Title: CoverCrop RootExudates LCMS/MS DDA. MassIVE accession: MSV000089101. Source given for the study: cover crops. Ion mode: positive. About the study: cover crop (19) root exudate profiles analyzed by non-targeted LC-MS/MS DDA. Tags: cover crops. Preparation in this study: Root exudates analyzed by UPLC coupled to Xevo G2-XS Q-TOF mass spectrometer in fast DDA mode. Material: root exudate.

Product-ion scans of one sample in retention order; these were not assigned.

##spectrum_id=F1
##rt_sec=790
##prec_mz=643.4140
peak_mz Relative
89.0663 100
113.0595 28
117.0863 28
123.1186 29
147.1116 44
177.1098 51
224.1364 43
282.1924 44
283.1262 40
303.2201 33
361.1832 37
386.3430 57
387.2816 42
481.3080 62
487.3279 32
490.2953 32
528.4764 33
534.5426 35
578.3773 40
594.7115 35
599.4164 50
600.5942 29
603.3898 39
604.3985 76
607.5439 36
612.0328 90
625.3743 35
643.4069 33
END

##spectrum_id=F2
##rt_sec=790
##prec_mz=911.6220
peak_mz Relative
195.1215 2
283.2616 2
290.2053 4
364.2850 2
597.2090 2
607.4243 3
692.4745 2
719.0704 2
743.5861 3
816.5334 2
848.5069 2
868.5558 2
871.7060 2
911.6146 100
END

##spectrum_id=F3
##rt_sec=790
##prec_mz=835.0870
peak_mz Relative
115.0748 16
123.0747 19
133.0850 32
165.0972 19
185.1456 16
186.1254 27
214.1395 88
215.1427 42
221.1066 44
236.1748 19
282.0497 27
283.0537 24
295.1983 17
312.3350 20
338.7186 16
355.0828 69
356.0575 33
356.0862 30
357.0760 35
369.1299 19
446.2816 22
448.2852 17
505.1007 19
506.1132 27
513.3550 17
545.3801 16
561.7990 23
580.1637 30
621.4336 39
682.4268 22
717.8684 33
725.4691 26
757.0430 39
769.4417 19
800.7689 27
835.0789 100
END

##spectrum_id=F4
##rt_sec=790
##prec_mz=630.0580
peak_mz Relative
117.1037 23
137.0499 38
164.0730 32
177.1312 27
187.1348 36
243.2373 33
253.2316 32
265.1674 24
282.1930 23
302.0668 23
311.1711 31
312.2567 26
327.1327 26
331.2386 23
337.9848 36
344.1992 33
353.3482 24
362.0089 26
379.1996 44
387.2503 38
388.1482 29
438.3189 28
535.4216 23
539.4100 31
550.2423 31
587.5048 100
594.5151 26
END

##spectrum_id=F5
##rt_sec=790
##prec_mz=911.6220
peak_mz Relative
117.0819 3
301.1035 8
312.2105 3
333.2662 3
364.1897 4
432.1678 3
463.1024 4
616.4655 4
666.4756 3
695.3535 3
698.4471 3
699.9781 3
742.9056 3
826.4979 3
835.5397 4
849.0795 4
861.0529 5
870.4849 5
877.6259 3
911.6153 100
END

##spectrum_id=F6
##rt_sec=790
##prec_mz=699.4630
peak_mz Relative
698.9678 3
699.4750 100
699.5556 1
END

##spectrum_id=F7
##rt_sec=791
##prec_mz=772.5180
peak_mz Relative
108.0896 1
117.0628 1
137.1038 1
137.1348 1
175.1294 1
204.1573 1
205.1541 1
222.0947 1
233.1736 1
262.1944 1
425.3272 1
471.3463 1
489.3040 1
588.4080 1
635.2723 1
705.2452 1
710.4558 1
716.7014 1
736.9869 1
758.1461 1
758.3476 1
772.5196 100
END

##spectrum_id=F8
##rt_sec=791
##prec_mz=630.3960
peak_mz Relative
165.0892 30
275.2408 44
276.2697 34
315.1635 23
350.1272 35
353.1702 23
353.1841 46
370.2661 25
373.1992 25
374.1743 25
416.3008 37
462.2757 47
487.3838 29
511.3580 29
526.2608 33
532.3212 30
545.4420 37
574.3260 28
584.4502 30
585.3692 100
589.3688 39
590.4273 25
603.0445 30
613.3815 28
END

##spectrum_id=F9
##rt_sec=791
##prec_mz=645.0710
peak_mz Relative
97.0371 13
115.0695 8
191.1870 9
283.2124 6
284.1656 6
287.1948 6
290.1650 7
301.2144 6
320.2086 9
321.1869 7
322.1381 6
327.1281 7
333.1859 7
352.6692 6
441.3355 7
452.2934 8
523.3568 10
527.1947 7
548.6190 7
567.3374 6
569.3867 11
580.4252 7
583.6100 10
585.4967 8
599.5184 6
605.3362 9
605.3657 13
610.4875 7
627.4931 7
628.5496 14
636.8735 6
638.4132 6
645.0800 100
END

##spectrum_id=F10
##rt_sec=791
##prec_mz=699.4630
peak_mz Relative
698.9626 1
699.4749 100
END

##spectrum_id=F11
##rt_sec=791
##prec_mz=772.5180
peak_mz Relative
117.0952 1
241.7580 1
259.1715 1
277.1837 1
328.1886 1
410.4858 1
411.3576 1
527.6910 1
530.3450 1
540.7925 1
593.2966 1
603.2010 1
617.3695 1
621.7579 1
728.4693 1
733.4852 1
755.5328 1
766.0062 1
772.5235 100
END

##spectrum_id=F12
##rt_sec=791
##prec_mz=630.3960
peak_mz Relative
133.0811 20
155.0959 19
177.1140 20
210.1502 100
223.1575 23
228.1615 19
233.1814 20
240.2282 26
269.2734 20
284.1834 19
353.1861 19
364.2225 20
371.2189 21
375.2235 32
419.2394 32
433.3695 23
448.2997 20
461.0042 44
476.0391 26
506.3311 19
525.2645 35
531.3853 41
568.4177 19
569.4175 20
574.2746 19
578.4528 22
583.6021 44
615.3737 23
618.0632 28
END

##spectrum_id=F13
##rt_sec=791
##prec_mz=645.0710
peak_mz Relative
89.0605 26
111.0454 34
117.0918 57
133.0866 24
186.1204 28
187.1238 33
211.1033 24
233.1590 100
237.1871 28
245.0773 26
255.1578 24
279.1707 28
281.1914 25
283.1922 29
302.3467 54
370.2566 30
402.2212 26
460.0210 28
500.2867 39
534.3516 26
538.4208 30
541.6694 26
555.4908 26
603.4091 25
605.3474 26
627.4640 26
633.2504 25
END

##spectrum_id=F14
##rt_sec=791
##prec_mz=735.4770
peak_mz Relative
111.1122 3
117.0915 6
133.0874 3
133.9889 6
157.1223 3
191.1767 3
252.1653 5
301.1655 3
307.2612 3
320.3351 3
340.1894 3
368.7072 4
386.1100 3
429.1172 4
441.3164 3
454.7505 5
467.1458 3
504.3423 3
506.4296 4
510.3072 3
516.3005 7
547.9624 3
550.3680 5
550.3831 5
555.4766 4
558.4575 5
571.4044 4
599.4066 3
669.5832 3
699.4971 4
708.9702 8
716.4943 4
717.2573 3
735.4849 100
END

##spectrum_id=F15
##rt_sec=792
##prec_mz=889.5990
peak_mz Relative
117.0905 2
175.1314 2
215.1371 2
233.1826 5
319.6950 4
366.2570 2
471.2897 2
471.3587 4
473.4494 5
534.0740 3
593.4472 2
594.1558 2
597.3750 3
601.5683 3
608.3570 3
635.8610 4
645.2899 2
656.4480 3
691.4640 2
701.6496 3
713.3160 2
721.3929 2
752.2916 2
806.5149 8
826.7623 5
827.6161 3
831.0411 3
872.4973 3
872.5511 2
872.8313 5
889.5863 100
END

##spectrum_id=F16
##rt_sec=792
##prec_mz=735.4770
peak_mz Relative
103.0223 2
117.0901 3
141.1353 8
151.1519 5
182.1531 2
211.1132 3
232.1277 2
265.1946 4
281.1870 3
301.1643 2
317.0363 3
318.2377 2
396.2994 2
406.2585 2
440.3271 3
445.3874 5
453.2982 2
453.3360 3
455.2708 2
503.3079 3
508.4372 4
519.2938 2
565.3698 3
591.1673 3
611.3589 3
616.2673 3
665.6307 3
669.4421 2
675.5689 3
676.1569 9
693.3827 3
695.4420 2
717.5607 2
735.4847 100
END

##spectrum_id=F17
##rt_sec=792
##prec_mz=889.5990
peak_mz Relative
175.1364 2
233.1846 3
368.8354 4
407.2846 2
415.3427 2
461.2806 3
465.2521 2
517.8508 2
553.3160 3
561.3500 3
594.4100 3
605.4007 2
645.5827 2
656.4988 2
708.4659 2
732.5721 3
743.5851 2
748.4759 2
844.4866 3
855.5757 5
855.6201 2
873.5879 3
889.6020 100
END

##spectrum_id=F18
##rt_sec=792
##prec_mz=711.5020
peak_mz Relative
101.0498 52
155.1429 73
157.1210 34
175.1320 45
217.0992 50
233.1804 38
278.1917 38
292.6786 50
331.2085 50
428.2480 48
465.9791 34
479.1274 38
571.4611 55
575.2413 43
616.4832 43
621.3823 38
629.6824 34
643.4172 100
649.5167 39
655.2978 36
658.9036 36
671.3840 36
686.1423 32
END

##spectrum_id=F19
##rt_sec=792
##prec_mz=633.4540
peak_mz Relative
70.0658 28
133.0816 29
167.1085 28
211.1047 29
231.0951 30
233.1253 67
297.1870 26
356.4121 46
380.7526 100
387.3751 43
416.3566 28
428.9204 33
461.3138 25
471.5238 32
475.3454 49
484.5915 30
487.4240 34
516.4612 47
584.8806 57
589.3492 25
590.4474 26
591.3309 30
593.4090 30
599.4648 28
616.5029 34
622.5025 32
END

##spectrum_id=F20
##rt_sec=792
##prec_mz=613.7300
peak_mz Relative
95.0814 37
150.0954 38
173.1626 35
243.1431 100
256.2320 35
327.2118 80
360.7105 62
377.2127 45
397.2401 46
504.8254 37
526.4869 45
529.3796 37
551.4938 52
576.7084 34
583.9000 51
593.3824 42
596.5232 78
597.3679 77
END

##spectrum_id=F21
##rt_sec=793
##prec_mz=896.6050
peak_mz Relative
108.0893 3
244.1848 6
267.0842 3
307.1769 3
339.2341 7
433.2780 4
449.2546 3
521.2480 5
585.3859 6
658.9070 2
736.4923 3
768.1504 2
815.4504 2
860.2335 2
880.0655 2
896.5964 100
END

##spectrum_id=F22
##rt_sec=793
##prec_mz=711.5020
peak_mz Relative
116.0849 25
175.1341 41
186.1287 49
195.1040 72
242.1465 23
271.0020 19
275.1730 19
281.1965 33
297.2876 19
329.2488 25
341.1586 19
341.3139 32
389.2480 24
429.2886 20
447.2990 100
490.0555 41
491.8608 21
527.8815 26
531.4145 22
560.6949 24
568.3927 19
569.3192 25
622.4335 42
625.0992 33
649.9292 19
693.5987 42
697.2841 32
704.0458 19
END

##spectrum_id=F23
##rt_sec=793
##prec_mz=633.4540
peak_mz Relative
59.0434 35
99.0814 82
111.0432 39
111.1208 35
231.1710 57
234.0461 37
255.1653 39
281.1887 100
298.1833 80
339.2867 39
353.1160 46
377.2399 61
393.2365 37
395.3190 50
400.2731 96
431.3467 52
436.2353 46
441.3636 39
446.3330 65
458.8078 39
466.3138 46
487.3382 69
563.4419 52
570.4349 35
612.1855 35
616.2325 72
616.3868 44
616.4556 93
622.0029 74
END

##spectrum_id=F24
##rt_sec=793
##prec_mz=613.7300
peak_mz Relative
157.1270 44
167.0653 28
177.1103 100
233.1788 36
249.1516 29
253.1940 36
282.1975 31
285.2609 32
315.2029 32
333.3727 32
361.2213 45
379.1689 28
415.2473 80
453.2996 32
494.1433 33
504.3019 49
522.3493 57
526.4770 43
537.3825 29
578.0198 28
END

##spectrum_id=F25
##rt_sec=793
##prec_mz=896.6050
peak_mz Relative
175.1210 2
238.1622 3
254.1652 2
327.1999 4
405.2828 4
441.2893 3
463.4275 3
599.4374 3
601.5204 2
603.5612 2
619.4620 4
670.8473 2
675.3451 2
724.0111 3
781.5055 3
794.3298 4
805.1962 3
833.8207 2
834.6058 3
861.0009 2
878.6005 4
896.6013 100
END

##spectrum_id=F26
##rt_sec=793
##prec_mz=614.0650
peak_mz Relative
108.0889 100
117.0996 34
133.0836 30
133.0936 37
134.0904 36
143.0867 40
177.1153 40
279.2435 23
282.1967 35
295.1679 26
299.2010 23
333.1435 42
335.1606 47
415.2371 24
415.2709 63
476.8063 88
505.3495 38
576.8431 31
581.3682 36
596.4025 26
596.4819 21
597.5240 33
END

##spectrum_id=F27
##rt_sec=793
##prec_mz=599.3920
peak_mz Relative
129.0718 20
133.1003 28
186.1254 19
201.1661 25
221.1438 30
238.0808 17
256.1806 16
275.0566 16
283.2095 21
283.2675 19
318.2086 16
319.1044 22
412.4390 17
452.9440 17
468.6891 20
474.3101 14
494.2552 15
499.3903 21
512.4014 44
538.9575 16
539.4091 22
551.1510 17
554.3596 15
555.4772 18
561.3574 17
566.3855 20
567.9173 18
582.4272 16
583.2750 45
599.3878 100
END

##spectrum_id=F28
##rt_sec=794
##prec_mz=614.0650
peak_mz Relative
135.0423 36
144.0595 35
158.1057 38
166.0939 32
177.1094 30
179.1529 30
194.1276 41
267.1023 30
308.2132 36
310.3741 30
330.1652 90
337.9613 38
349.2469 35
373.2376 33
400.2874 100
415.2539 29
416.2780 35
417.3185 36
444.2923 29
484.2976 33
499.3947 33
505.8380 42
524.4108 55
544.4667 45
555.4041 35
579.4153 48
597.5257 61
END

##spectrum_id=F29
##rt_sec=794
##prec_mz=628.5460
peak_mz Relative
59.0539 61
125.9382 56
133.0869 100
170.0901 52
175.1398 56
177.1154 59
211.1117 44
221.1411 87
291.2313 43
291.2404 51
297.1819 44
313.2318 41
331.1464 70
331.1861 37
335.2450 44
350.1932 37
388.2208 39
388.2477 39
393.2183 63
411.2395 37
411.7459 72
416.2610 59
416.3853 37
448.7739 46
469.7887 41
486.3601 94
525.8558 39
529.8668 39
546.9728 46
585.3743 76
611.3622 39
611.5074 39
END

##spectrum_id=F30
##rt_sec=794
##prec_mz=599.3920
peak_mz Relative
81.0331 91
89.0602 38
133.0843 100
148.1234 34
163.0368 48
175.1391 29
177.1076 32
187.1126 32
203.1796 32
214.1403 37
233.1783 31
243.1412 55
268.1799 31
281.1519 31
283.0532 38
285.2749 40
320.1773 78
321.1754 31
321.1913 32
371.1882 31
391.2304 42
391.2668 34
401.2077 31
407.2464 80
415.2590 48
417.7654 65
536.4587 75
554.3245 37
561.4188 45
581.5455 45
582.4486 32
END
